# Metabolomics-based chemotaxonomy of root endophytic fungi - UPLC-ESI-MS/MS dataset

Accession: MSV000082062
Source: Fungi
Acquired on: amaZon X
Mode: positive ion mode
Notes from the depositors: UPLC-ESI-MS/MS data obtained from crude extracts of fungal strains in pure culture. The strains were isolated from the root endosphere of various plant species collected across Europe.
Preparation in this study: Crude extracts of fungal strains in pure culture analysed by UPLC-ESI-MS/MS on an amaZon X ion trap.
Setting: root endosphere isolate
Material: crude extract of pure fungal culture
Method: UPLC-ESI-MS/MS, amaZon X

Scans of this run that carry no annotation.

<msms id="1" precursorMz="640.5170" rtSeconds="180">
<masses>196.0941 197.1386 214.1012 427.1855 527.2372 575.9536 578.9606 601.9950 611.2634 612.3050</masses>
<heights>1000 159 457 244 391 95 104 135 99 103</heights>
</msms>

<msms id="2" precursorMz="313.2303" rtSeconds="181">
<masses>117.1100 123.1327 145.0200 177.0397 187.9752 253.9844 257.1958 293.8932 294.2416 296.2715</masses>
<heights>227 150 824 1000 550 155 181 482 159 836</heights>
</msms>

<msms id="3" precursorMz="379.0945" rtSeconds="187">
<masses>157.0592 159.0788 251.1270 253.1501 293.1429 295.2021 298.9931 334.0803 341.0115 341.9829</masses>
<heights>289 445 353 521 417 373 280 426 1000 337</heights>
</msms>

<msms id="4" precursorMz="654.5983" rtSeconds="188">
<masses>196.0863 210.1055 214.0831 228.0759 441.2448 528.2683 540.9803 541.2208 592.7211 626.3143</masses>
<heights>768 1000 401 149 298 122 127 181 175 182</heights>
</msms>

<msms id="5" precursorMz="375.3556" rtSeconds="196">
<masses>298.0253 308.8459 312.0485 312.9931 338.9927 340.0790 340.9567 357.1572 358.0374 359.0155</masses>
<heights>73 40 34 33 42 1000 67 513 367 44</heights>
</msms>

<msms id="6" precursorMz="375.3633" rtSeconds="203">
<masses>251.1030 298.0112 302.0237 340.0101 347.9969 357.1653 358.1019 359.1246</masses>
<heights>65 41 55 313 38 1000 224 50</heights>
</msms>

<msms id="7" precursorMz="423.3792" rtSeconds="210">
<masses>239.0279 262.2104 323.0127 335.1528 363.0242 364.3643 377.2511 379.1531 390.1515 405.1393</masses>
<heights>516 356 336 358 516 326 419 1000 332 431</heights>
</msms>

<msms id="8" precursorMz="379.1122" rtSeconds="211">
<masses>159.0951 195.0579 252.1596 253.1686 287.9050 294.0944 309.1814 335.1568 359.9328 361.0840</masses>
<heights>754 912 1000 637 503 551 967 503 540 622</heights>
</msms>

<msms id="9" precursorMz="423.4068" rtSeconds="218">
<masses>239.1268 352.3165 359.0226 361.1312 374.0532 379.1286 404.9162 405.1918 407.9599 414.9281</masses>
<heights>505 413 426 512 402 1000 486 413 432 559</heights>
</msms>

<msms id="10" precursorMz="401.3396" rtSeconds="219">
<masses>133.0755 145.0784 177.0403 189.0707 195.0670 207.0803 251.1038 295.1191 313.1522 357.1651</masses>
<heights>1000 523 451 421 364 433 499 406 406 619</heights>
</msms>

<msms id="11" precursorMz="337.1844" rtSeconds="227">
<masses>257.0688 259.0566 273.0607 274.0689 291.0535 292.0598 301.0033 302.0128 319.0175 319.9818</masses>
<heights>49 90 657 129 434 77 1000 228 371 56</heights>
</msms>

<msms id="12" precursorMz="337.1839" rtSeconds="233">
<masses>257.0256 259.0231 273.0274 274.0333 291.0272 292.0608 301.0174 301.9957 318.9878 319.9812</masses>
<heights>55 86 798 124 543 122 1000 194 425 62</heights>
</msms>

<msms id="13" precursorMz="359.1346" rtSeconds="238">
<masses>133.0409 145.0496 311.1052 323.9578 326.1118 335.0408 339.1187 339.8242 341.1252 342.1522</masses>
<heights>1000 606 455 547 604 679 552 528 730 823</heights>
</msms>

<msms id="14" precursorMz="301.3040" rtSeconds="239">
<masses>245.0233 256.1165 259.0151 260.0388 273.0377 274.0521 282.9877 284.0902</masses>
<heights>35 33 226 41 215 40 97 1000</heights>
</msms>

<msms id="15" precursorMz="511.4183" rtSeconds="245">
<masses>379.2368 405.1891 423.1638 449.1100 467.1232 468.2105 491.2405 492.2252 493.1927 495.0315</masses>
<heights>177 152 337 205 1000 371 132 347 257 110</heights>
</msms>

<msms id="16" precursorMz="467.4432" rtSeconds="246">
<masses>361.1513 389.9546 392.9679 405.7094 423.0634 424.1484 426.8843 427.1966 433.0774 449.1307</masses>
<heights>1000 730 597 611 998 750 607 633 807 832</heights>
</msms>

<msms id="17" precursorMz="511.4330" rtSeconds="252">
<masses>263.9280 305.1424 362.0481 405.2008 407.1154 423.0527 449.1270 467.1853 492.9910 494.8349</masses>
<heights>171 128 268 582 180 175 316 1000 133 134</heights>
</msms>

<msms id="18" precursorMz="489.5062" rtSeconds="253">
<masses>177.0540 189.0414 215.0528 239.1413 251.0713 283.0927 295.1381 339.1196 401.1816 445.1836</masses>
<heights>1000 333 454 683 372 445 837 467 936 725</heights>
</msms>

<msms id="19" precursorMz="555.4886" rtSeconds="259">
<masses>217.1780 305.0843 379.1617 423.0737 423.2599 449.2145 503.1117 511.2299 537.2693 538.6785</masses>
<heights>336 290 465 537 249 265 409 1000 254 222</heights>
</msms>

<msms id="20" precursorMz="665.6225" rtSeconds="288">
<masses>215.0764 239.0923 283.1165 311.9771 471.1321 533.2268 559.1948 577.2070 621.2558 647.1832</masses>
<heights>900 959 719 505 485 685 465 795 1000 557</heights>
</msms>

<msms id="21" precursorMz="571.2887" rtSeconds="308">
<masses>286.0906 287.0732 480.1388 498.1596 499.1590 508.1838 536.1954 537.1699 554.1614 555.1774</masses>
<heights>339 37 67 1000 250 44 125 44 134 56</heights>
</msms>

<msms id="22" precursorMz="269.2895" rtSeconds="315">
<masses>111.0953 141.0135 165.0417 181.0331 207.0864 209.0394 219.0570 225.0576 233.0705 251.0667</masses>
<heights>87 360 217 126 519 605 248 431 386 1000</heights>
</msms>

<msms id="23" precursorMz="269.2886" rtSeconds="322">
<masses>141.0489 165.0833 183.0276 185.0365 207.0545 209.1016 219.0910 225.0542 233.0732 251.0607</masses>
<heights>393 156 144 411 602 662 211 412 408 1000</heights>
</msms>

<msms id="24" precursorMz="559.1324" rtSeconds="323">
<masses>291.0606 292.0744 409.0570 425.0803 427.0994 428.0849 505.0888 523.0590 541.0544 542.0762</masses>
<heights>1000 142 196 196 285 90 185 231 504 162</heights>
</msms>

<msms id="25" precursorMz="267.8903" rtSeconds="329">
<masses>111.0611 139.0700 140.0607 167.0377 207.0436 224.0742 225.0565 226.0304</masses>
<heights>44 220 36 272 240 197 1000 126</heights>
</msms>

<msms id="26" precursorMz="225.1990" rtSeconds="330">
<masses>147.0745 149.0771 165.1010 175.0826 179.0997 181.0756 191.9859 193.0443 205.0334 207.1022</masses>
<heights>122 68 134 45 172 84 135 51 315 1000</heights>
</msms>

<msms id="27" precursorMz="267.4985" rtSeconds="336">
<masses>111.0901 139.0426 167.0659 181.0489 207.0444 207.9961 224.0466 225.0515 226.0720 249.0410</masses>
<heights>58 342 229 57 316 61 198 1000 98 80</heights>
</msms>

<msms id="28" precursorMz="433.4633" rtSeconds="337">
<masses>160.0407 161.0057 189.0454 217.0534 218.0648 302.1024 303.0707 415.1544 416.1088 417.0292</masses>
<heights>260 55 32 1000 127 424 73 272 113 44</heights>
</msms>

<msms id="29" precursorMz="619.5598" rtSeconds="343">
<masses>330.9936 332.0044 348.9860 359.0343 360.0101 366.9947 377.0276 565.0650 583.0448 601.0325</masses>
<heights>1000 173 224 831 238 472 156 276 553 411</heights>
</msms>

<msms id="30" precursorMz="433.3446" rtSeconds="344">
<masses>160.0756 217.0458 218.0708 302.0959 327.1082 371.1703 404.1664 414.1562 415.1194 416.0854</masses>
<heights>335 1000 150 557 68 53 81 75 391 138</heights>
</msms>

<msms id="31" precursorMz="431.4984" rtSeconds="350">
<masses>217.0787 235.0837 290.1132 385.2332 400.1305 401.1150 403.2090 404.2016 413.1862 414.1718</masses>
<heights>128 117 494 218 550 119 1000 285 455 96</heights>
</msms>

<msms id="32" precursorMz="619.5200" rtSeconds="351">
<masses>331.0008 343.0793 359.0338 399.0525 547.0573 565.0398 583.0771 584.0656 601.0664 602.0824</masses>
<heights>333 244 203 205 187 357 754 269 1000 195</heights>
</msms>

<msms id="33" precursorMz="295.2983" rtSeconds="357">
<masses>120.0958 121.0701 222.0540 250.0535 267.0912 268.0753</masses>
<heights>840 43 64 51 1000 104</heights>
</msms>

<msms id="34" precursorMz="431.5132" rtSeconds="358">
<masses>217.0470 235.0807 290.0804 385.1919 400.1154 403.1637 404.2067 413.1889 414.2241 415.1617</masses>
<heights>234 157 356 307 383 1000 292 479 173 262</heights>
</msms>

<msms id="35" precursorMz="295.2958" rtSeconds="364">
<masses>120.0847 121.0990 222.1057 250.0893 265.0597 267.1070 268.1472</masses>
<heights>975 47 40 72 34 1000 107</heights>
</msms>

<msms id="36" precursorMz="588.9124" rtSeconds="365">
<masses>295.0642 305.0875 306.1052 533.1386 551.0828 553.0310 569.0923 570.1248 571.1000 572.1072</masses>
<heights>80 1000 144 118 141 94 654 307 184 63</heights>
</msms>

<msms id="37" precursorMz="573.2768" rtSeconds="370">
<masses>183.0709 195.0284 423.1447 441.0559 519.0723 537.0808 538.0886 555.0713 556.0203 557.0914</masses>
<heights>56 421 47 86 54 109 39 1000 286 61</heights>
</msms>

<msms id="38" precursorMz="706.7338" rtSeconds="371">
<masses>380.3214 398.3365 399.3237 560.3651 561.3232 562.3671</masses>
<heights>69 527 133 1000 385 72</heights>
</msms>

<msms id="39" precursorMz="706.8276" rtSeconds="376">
<masses>380.2933 398.3069 399.3144 455.1183 560.3008 561.3014 562.2892</masses>
<heights>127 554 118 41 1000 372 90</heights>
</msms>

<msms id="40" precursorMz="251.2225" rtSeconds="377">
<masses>139.0490 161.0261 163.0092 167.0364 168.0599 173.0291 191.0577 205.0544 209.0789 233.0775</masses>
<heights>925 209 134 391 633 215 231 370 552 1000</heights>
</msms>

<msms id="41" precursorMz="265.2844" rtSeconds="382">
<masses>139.0714 175.1239 176.9979 191.0613 203.0867 204.1123 219.0133 221.0219 245.9710 247.0568</masses>
<heights>97 30 45 39 994 73 63 44 36 1000</heights>
</msms>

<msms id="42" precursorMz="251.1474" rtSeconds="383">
<masses>139.0367 141.0462 174.1156 189.0818 205.0826 208.0572 209.1117 219.0037 231.0844 233.0652</masses>
<heights>152 202 65 81 227 163 500 78 104 1000</heights>
</msms>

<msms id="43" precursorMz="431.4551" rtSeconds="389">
<masses>312.1625 318.1030 328.0678 330.1480 346.0800 387.2535 400.1083 401.1751 413.1915 414.1497</masses>
<heights>342 361 244 712 234 212 438 450 1000 248</heights>
</msms>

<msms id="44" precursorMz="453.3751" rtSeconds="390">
<masses>380.1143 387.1242 405.1619 406.1592 407.1726 417.0926 418.1958 435.1616 436.1455 437.2292</masses>
<heights>162 155 1000 205 101 321 107 552 134 95</heights>
</msms>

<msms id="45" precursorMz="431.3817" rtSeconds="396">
<masses>217.0601 312.1324 318.1238 330.1239 346.0668 387.1713 400.1561 401.1548 413.1761 414.1461</masses>
<heights>160 287 250 434 210 204 320 463 1000 263</heights>
</msms>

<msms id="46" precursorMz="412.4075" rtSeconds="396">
<masses>169.1172 206.1561 239.2023 267.1907 394.2479 395.2057 396.1899 397.2763 398.2826 410.2529</masses>
<heights>187 250 84 272 251 307 266 662 136 1000</heights>
</msms>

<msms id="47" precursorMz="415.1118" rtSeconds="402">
<masses>169.1242 199.0986 217.0574 238.1107 302.1030 303.1345 312.1207 313.1187 330.1494 358.1915</masses>
<heights>33 92 60 58 1000 168 557 153 72 59</heights>
</msms>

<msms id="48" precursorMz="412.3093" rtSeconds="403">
<masses>169.1067 197.0705 258.0084 356.1611 382.0919 393.1218 394.2431 395.2521 397.2485 410.2674</masses>
<heights>1000 279 164 773 150 227 271 295 275 577</heights>
</msms>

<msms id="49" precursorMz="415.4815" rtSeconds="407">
<masses>199.0699 217.0669 238.1715 302.1020 303.0906 304.0620 312.1454 313.1236 330.1588 358.1558</masses>
<heights>97 50 98 1000 181 34 631 120 86 74</heights>
</msms>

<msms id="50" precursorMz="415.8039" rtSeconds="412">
<masses>134.1245 199.1178 219.1096 238.1164 302.0977 303.1336 304.1013 312.1099 330.1272 360.1512</masses>
<heights>121 60 183 95 412 102 1000 274 53 72</heights>
</msms>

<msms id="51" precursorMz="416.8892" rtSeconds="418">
<masses>134.1456 199.1204 219.1048 238.1849 302.1306 303.1365 304.1072 305.1000 312.1458 313.1293</masses>
<heights>68 87 136 106 709 116 1000 174 408 125</heights>
</msms>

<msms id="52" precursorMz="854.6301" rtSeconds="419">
<masses>403.1952 437.2784 438.2476 439.1778 440.1655</masses>
<heights>31 246 113 1000 167</heights>
</msms>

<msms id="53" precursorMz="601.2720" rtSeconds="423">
<masses>499.0963 500.1192 529.0997 547.1038 548.1440 564.1453 565.1205 566.1187 583.0957 584.1121</masses>
<heights>278 104 111 715 242 166 572 210 1000 314</heights>
</msms>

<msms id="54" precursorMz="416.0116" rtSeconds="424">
<masses>199.1424 219.0890 238.1271 302.0929 303.0981 304.1195 312.1083 313.1335 330.1435 358.1230</masses>
<heights>94 67 132 1000 190 700 772 177 86 82</heights>
</msms>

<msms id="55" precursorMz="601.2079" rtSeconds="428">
<masses>499.1204 547.1228 548.1678 563.1349 565.1142 566.1413 581.1055 582.1655 583.1011 584.0948</masses>
<heights>294 457 201 137 452 148 108 110 1000 280</heights>
</msms>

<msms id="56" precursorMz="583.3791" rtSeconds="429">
<masses>509.1407 519.1394 529.1638 537.2385 547.1391 548.1075 549.1313 564.1227 565.1233 566.1112</masses>
<heights>151 220 159 183 982 341 150 161 1000 277</heights>
</msms>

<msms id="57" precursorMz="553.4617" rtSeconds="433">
<masses>489.1729 490.1689 517.1461 535.1010 536.0659</masses>
<heights>510 212 48 1000 281</heights>
</msms>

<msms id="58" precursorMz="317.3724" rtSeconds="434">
<masses>181.1112 190.9492 202.9776 237.1833 238.1597 247.0336 261.0307 262.0192</masses>
<heights>83 73 33 220 35 105 1000 112</heights>
</msms>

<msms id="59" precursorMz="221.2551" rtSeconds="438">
<masses>123.0765 124.9907 137.1116 147.1095 165.0683 175.0606 183.0569 183.9757 185.1555 203.0726</masses>
<heights>260 61 253 230 1000 181 694 61 53 84</heights>
</msms>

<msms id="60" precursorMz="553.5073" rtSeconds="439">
<masses>233.1123 305.0085 489.1648 490.1789 491.1188 517.1296 518.1305 535.1052 536.0923 537.0981</masses>
<heights>74 74 487 160 53 137 62 1000 372 115</heights>
</msms>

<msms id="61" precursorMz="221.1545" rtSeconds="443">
<masses>123.1030 125.0035 135.1724 137.1160 147.0979 165.0771 173.0644 175.0862 183.0670 203.1091</masses>
<heights>329 180 93 303 228 1000 120 336 568 92</heights>
</msms>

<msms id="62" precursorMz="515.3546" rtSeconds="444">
<masses>185.0219 270.9991 285.0540 286.0162 311.0512 313.0386 481.1408 497.0510 498.0196 499.1166</masses>
<heights>128 96 710 95 53 191 104 1000 316 145</heights>
</msms>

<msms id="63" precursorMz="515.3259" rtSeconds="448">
<masses>271.0085 285.0348 312.9957 395.0594 396.0833 439.0699 481.1428 497.0369 498.0842 499.1989</masses>
<heights>84 300 94 1000 228 94 94 863 230 74</heights>
</msms>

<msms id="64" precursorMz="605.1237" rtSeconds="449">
<masses>527.0310 541.0566 542.0371 551.0479 569.0359 569.9995 571.0426 587.0071 588.0026</masses>
<heights>39 200 96 85 1000 335 32 146 62</heights>
</msms>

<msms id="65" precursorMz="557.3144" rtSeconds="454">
<masses>493.1694 494.1682 503.1516 521.1564 522.1238 539.0851 540.0787</masses>
<heights>64 36 34 489 169 1000 252</heights>
</msms>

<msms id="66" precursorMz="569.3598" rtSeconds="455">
<masses>491.1112 505.1614 506.1774 515.1139 533.1300 534.1130 538.1599 551.1650 552.1243 553.1344</masses>
<heights>218 516 177 284 1000 329 227 890 367 208</heights>
</msms>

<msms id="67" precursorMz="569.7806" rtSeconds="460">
<masses>493.1937 507.2093 517.1831 533.2099 535.1728 538.1529 539.1610 551.1794 552.2134 553.1558</masses>
<heights>93 231 216 119 1000 180 81 333 122 639</heights>
</msms>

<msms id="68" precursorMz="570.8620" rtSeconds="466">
<masses>507.2067 508.2465 517.1616 535.1991 536.1647 538.1892 551.1727 552.1438 553.1469 554.1439</masses>
<heights>228 109 223 876 451 116 138 97 1000 231</heights>
</msms>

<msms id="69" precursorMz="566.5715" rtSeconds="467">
<masses>330.0670 331.0711 493.1589 505.1678 520.1404 521.1302 531.0794 547.1392 549.0997 550.0845</masses>
<heights>1000 186 79 106 735 301 84 297 551 163</heights>
</msms>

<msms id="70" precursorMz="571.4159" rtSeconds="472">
<masses>507.1764 517.1854 518.1641 535.1758 536.1550 537.1131 552.1993 553.1696 554.1674 555.1982</masses>
<heights>120 87 52 448 195 62 150 1000 356 79</heights>
</msms>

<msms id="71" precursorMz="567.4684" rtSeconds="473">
<masses>312.0319 330.0421 331.0270 520.1653 521.1960 522.1580 533.0793 549.1367 550.1425 551.1484</masses>
<heights>67 1000 181 77 64 70 77 200 149 217</heights>
</msms>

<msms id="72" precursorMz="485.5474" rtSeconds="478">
<masses>411.1679 425.1784 439.2446 440.2416 443.1699 444.2412 457.2461 458.2303 467.2030 468.2357</masses>
<heights>38 74 148 75 172 39 1000 267 406 129</heights>
</msms>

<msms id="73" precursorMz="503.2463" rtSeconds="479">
<masses>401.1308 419.1771 457.2582 458.2179 467.2039 483.2604 484.2159 485.2178 486.1567</masses>
<heights>33 67 347 142 54 60 39 1000 323</heights>
</msms>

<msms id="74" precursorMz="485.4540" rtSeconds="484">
<masses>411.1723 425.1440 439.1762 449.2257 457.2276 466.1965 467.2127 468.1837 469.2067</masses>
<heights>52 37 36 50 86 110 1000 340 46</heights>
</msms>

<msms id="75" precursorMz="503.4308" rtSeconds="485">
<masses>457.3402 467.2186 468.1898 484.1968 485.2019 486.1897 487.1920</masses>
<heights>40 391 180 48 1000 281 46</heights>
</msms>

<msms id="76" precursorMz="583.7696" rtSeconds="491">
<masses>507.1692 519.1206 525.1780 529.1348 547.1122 548.1261 549.1461 565.1135 566.0879 567.1479</masses>
<heights>249 124 476 435 1000 296 413 876 292 844</heights>
</msms>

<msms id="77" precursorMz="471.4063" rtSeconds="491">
<masses>235.0889 236.0761 387.1410 401.1154 411.2074 435.2117 443.1758 452.2650 453.2026 454.2361</masses>
<heights>911 630 151 172 114 214 107 119 1000 265</heights>
</msms>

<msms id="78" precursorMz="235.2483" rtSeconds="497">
<masses>147.0680 159.1093 175.0975 176.1078 185.0546 189.1078 191.1288 203.0667 207.1015 217.0787</masses>
<heights>216 963 386 284 292 713 1000 510 266 207</heights>
</msms>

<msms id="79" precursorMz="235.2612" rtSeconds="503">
<masses>131.1186 147.1286 159.0998 175.0827 176.1049 189.0782 191.1158 203.0744 207.0596 217.1005</masses>
<heights>161 255 1000 282 409 575 917 594 202 211</heights>
</msms>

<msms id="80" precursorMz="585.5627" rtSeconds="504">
<masses>355.0790 507.1458 521.1753 522.1635 531.1583 532.1776 549.1360 550.1484 567.1727 568.0803</masses>
<heights>65 58 122 71 81 53 392 192 1000 270</heights>
</msms>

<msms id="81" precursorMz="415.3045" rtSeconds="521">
<masses>119.0863 120.0466 127.0387 133.0628 258.9929 277.0610 279.1143 295.0320 397.1403 398.1286</masses>
<heights>1000 138 80 168 50 103 50 300 127 66</heights>
</msms>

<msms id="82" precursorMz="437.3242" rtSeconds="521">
<masses>243.0677 302.2280 303.0518 304.0929 377.1105 407.1428 418.1141 419.1422 419.7426 420.1687</masses>
<heights>95 83 1000 236 74 95 71 136 72 96</heights>
</msms>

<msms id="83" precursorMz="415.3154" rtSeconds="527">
<masses>119.1056 120.1322 127.0154 133.0817 246.9977 259.0408 277.0505 295.0220 302.1268 397.1302</masses>
<heights>1000 68 74 117 98 65 108 290 142 149</heights>
</msms>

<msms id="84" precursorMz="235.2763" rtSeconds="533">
<masses>147.1017 157.0680 159.1072 175.0801 176.0924 185.0254 189.1077 191.1136 203.0539 207.1319</masses>
<heights>306 447 1000 544 374 418 879 709 519 447</heights>
</msms>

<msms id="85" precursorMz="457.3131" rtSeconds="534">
<masses>233.0629 235.0865 236.1122 400.2404 438.2568 439.2220 440.3437 441.1519</masses>
<heights>37 1000 149 36 48 122 43 99</heights>
</msms>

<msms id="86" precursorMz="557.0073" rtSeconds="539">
<masses>302.1114 320.1503 436.1688 437.1317 503.1740 521.1744 538.3046 539.1702 540.1481 555.2301</masses>
<heights>242 256 344 341 238 449 202 1000 347 737</heights>
</msms>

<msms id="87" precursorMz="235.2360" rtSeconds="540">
<masses>147.1193 157.1037 159.0935 175.1000 176.0856 185.0617 189.1231 191.0833 203.0431 207.0706</masses>
<heights>466 434 1000 803 373 529 927 629 642 326</heights>
</msms>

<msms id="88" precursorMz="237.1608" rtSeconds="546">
<masses>111.0781 123.0793 159.0917 167.0973 181.0707</masses>
<heights>410 41 34 775 1000</heights>
</msms>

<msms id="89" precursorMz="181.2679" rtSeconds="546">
<masses>110.9741 119.1103</masses>
<heights>1000 75</heights>
</msms>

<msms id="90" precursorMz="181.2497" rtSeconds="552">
<masses>111.0300 147.1468 148.0533</masses>
<heights>1000 819 883</heights>
</msms>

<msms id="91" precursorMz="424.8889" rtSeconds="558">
<masses>175.1153 189.0544 193.1028 229.1043 231.1034 389.2047 395.2500 405.2526 406.1889 407.2603</masses>
<heights>347 324 345 308 1000 613 331 510 359 490</heights>
</msms>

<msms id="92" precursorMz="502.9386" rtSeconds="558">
<masses>235.0795 253.0752 263.1996 303.2145 304.2138 465.2300 483.2153 484.1189 485.2299 486.2309</masses>
<heights>243 165 105 752 130 130 513 108 1000 282</heights>
</msms>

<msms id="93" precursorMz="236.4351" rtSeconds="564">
<masses>147.0943 157.1002 159.0942 175.0893 176.0804 185.0498 189.0662 191.1048 203.0807 217.0332</masses>
<heights>315 354 1000 485 359 407 840 804 687 253</heights>
</msms>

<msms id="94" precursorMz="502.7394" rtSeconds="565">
<masses>183.0589 235.1214 261.1992 301.2024 303.2125 465.2570 483.2445 484.2409 485.2134 486.2197</masses>
<heights>177 91 80 170 201 58 1000 375 546 134</heights>
</msms>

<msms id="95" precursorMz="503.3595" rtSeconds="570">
<masses>182.9857 263.1642 301.2764 303.2076 304.2169 345.1777 443.2352 485.2170 486.2324 487.2274</masses>
<heights>68 84 73 501 88 44 49 1000 363 48</heights>
</msms>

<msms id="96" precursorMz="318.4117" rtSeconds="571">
<masses>265.2940 266.2310 270.1565 282.2711 283.2758 300.2325 301.2663</masses>
<heights>99 33 47 551 123 1000 159</heights>
</msms>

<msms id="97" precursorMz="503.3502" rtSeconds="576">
<masses>183.0288 235.1598 263.2075 303.2165 304.2181 469.2517 483.2201 484.2552 485.2394 486.2315</masses>
<heights>50 45 129 372 89 34 81 50 1000 245</heights>
</msms>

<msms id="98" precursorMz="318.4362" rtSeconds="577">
<masses>264.2450 265.1654 270.2489 282.2889 283.2461 300.2419 301.2735</masses>
<heights>36 86 95 672 100 1000 243</heights>
</msms>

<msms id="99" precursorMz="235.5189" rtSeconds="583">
<masses>147.0544 157.0505 159.1046 175.1121 176.0798 185.0963 189.1315 191.0745 203.0389 207.0843</masses>
<heights>393 433 1000 625 266 393 588 827 580 280</heights>
</msms>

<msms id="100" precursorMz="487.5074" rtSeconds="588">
<masses>329.1567 399.2072 413.2094 427.2292 441.1970 445.2369 469.2435 470.2072 471.2035</masses>
<heights>151 71 35 65 38 48 1000 295 62</heights>
</msms>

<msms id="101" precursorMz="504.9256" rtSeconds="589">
<masses>299.1400 303.2221 349.1315 467.2971 469.2307 470.2169 485.2419 486.2570 487.2388 489.1926</masses>
<heights>197 86 310 126 436 88 1000 313 208 161</heights>
</msms>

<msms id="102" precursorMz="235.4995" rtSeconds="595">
<masses>147.0751 157.0623 159.1093 175.0983 176.0771 185.0686 189.0628 191.0749 203.0490 207.0581</masses>
<heights>357 340 1000 398 326 365 696 700 450 311</heights>
</msms>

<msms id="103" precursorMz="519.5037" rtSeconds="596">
<masses>181.0981 195.1333 197.0810 223.1014 251.1347 467.2512 485.2385 499.2233 501.2562 502.2898</masses>
<heights>705 165 715 1000 398 347 458 218 360 158</heights>
</msms>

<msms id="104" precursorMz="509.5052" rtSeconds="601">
<masses>244.9993 246.0697 247.0554 273.0666 274.0797 375.3500 465.2320 491.2176 492.2422 493.1448</masses>
<heights>87 107 85 129 47 48 51 1000 431 88</heights>
</msms>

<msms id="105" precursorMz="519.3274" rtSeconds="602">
<masses>181.0992 197.0370 207.0814 223.0299 251.1166 263.1729 275.0895 500.3097 501.2381 502.2285</masses>
<heights>96 235 82 87 108 282 91 329 1000 298</heights>
</msms>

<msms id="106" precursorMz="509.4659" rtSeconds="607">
<masses>190.0242 245.0471 245.9978 273.0873 274.0628 275.0785 441.1958 491.2519 492.2692 493.2886</masses>
<heights>104 37 44 1000 925 125 33 269 76 50</heights>
</msms>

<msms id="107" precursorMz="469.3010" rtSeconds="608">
<masses>181.0783 207.0997 235.0739 263.1516 289.2236 301.1377 302.1803 449.2359 451.2287 467.1470</masses>
<heights>389 476 861 1000 386 993 291 215 287 371</heights>
</msms>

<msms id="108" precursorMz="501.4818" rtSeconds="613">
<masses>223.0266 237.1754 247.1232 251.0712 265.0800 455.2990 465.2882 482.3873 483.2551 484.2571</masses>
<heights>44 176 53 59 77 122 113 199 1000 244</heights>
</msms>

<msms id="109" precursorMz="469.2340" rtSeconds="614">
<masses>181.0706 207.0859 233.0542 235.0741 263.2033 301.1854 399.2097 425.2643 451.3132 467.1661</masses>
<heights>304 424 295 969 1000 736 305 470 435 468</heights>
</msms>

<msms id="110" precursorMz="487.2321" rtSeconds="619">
<masses>181.0731 237.0841 251.1104 289.1881 301.1998 329.2117 467.2475 468.2590 469.2324 470.2664</masses>
<heights>610 97 154 170 115 61 508 251 1000 360</heights>
</msms>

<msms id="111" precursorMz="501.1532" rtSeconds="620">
<masses>207.0239 439.2236 440.2170 441.2330 457.2479 458.2400 481.2784 482.2524 483.2403 484.2790</masses>
<heights>36 1000 391 135 41 36 80 54 234 79</heights>
</msms>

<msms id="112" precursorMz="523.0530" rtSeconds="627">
<masses>273.0151 423.2683 447.1946 479.2633 493.2226 495.2296 503.1629 504.1800 505.1693 507.2045</masses>
<heights>140 171 241 231 146 179 1000 406 322 146</heights>
</msms>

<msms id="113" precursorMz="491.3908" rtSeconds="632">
<masses>257.0886 258.0788 445.1454 446.2048 455.2684 471.2945 472.2863 473.2907 474.1794 475.2446</masses>
<heights>1000 138 51 33 40 159 199 67 37 44</heights>
</msms>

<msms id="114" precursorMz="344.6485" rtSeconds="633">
<masses>120.1435 247.1310 275.1107 282.2214 289.1971 300.2468 301.1945 303.2117 326.2413 327.2231</masses>
<heights>302 195 123 380 440 1000 263 205 375 239</heights>
</msms>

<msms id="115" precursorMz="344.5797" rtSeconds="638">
<masses>120.0834 247.1205 282.2515 289.1959 300.2938 301.1844 303.2095 317.1765 326.3045 327.1764</masses>
<heights>286 339 268 282 1000 597 614 191 173 233</heights>
</msms>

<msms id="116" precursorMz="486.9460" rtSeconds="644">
<masses>197.1106 221.1358 233.0645 237.1001 238.0581 249.1260 251.1024 263.1754 469.2593 470.2437</masses>
<heights>52 55 54 783 96 71 90 52 1000 330</heights>
</msms>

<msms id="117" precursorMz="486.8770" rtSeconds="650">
<masses>181.0742 197.0928 209.0757 237.0764 249.0743 251.0772 289.1982 467.2245 469.2564 470.2600</masses>
<heights>167 282 98 352 87 343 207 177 1000 288</heights>
</msms>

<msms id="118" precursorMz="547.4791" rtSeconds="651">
<masses>449.1320 493.2850 511.2061 512.2548 529.2156 530.2542 531.1720</masses>
<heights>121 52 151 71 1000 239 31</heights>
</msms>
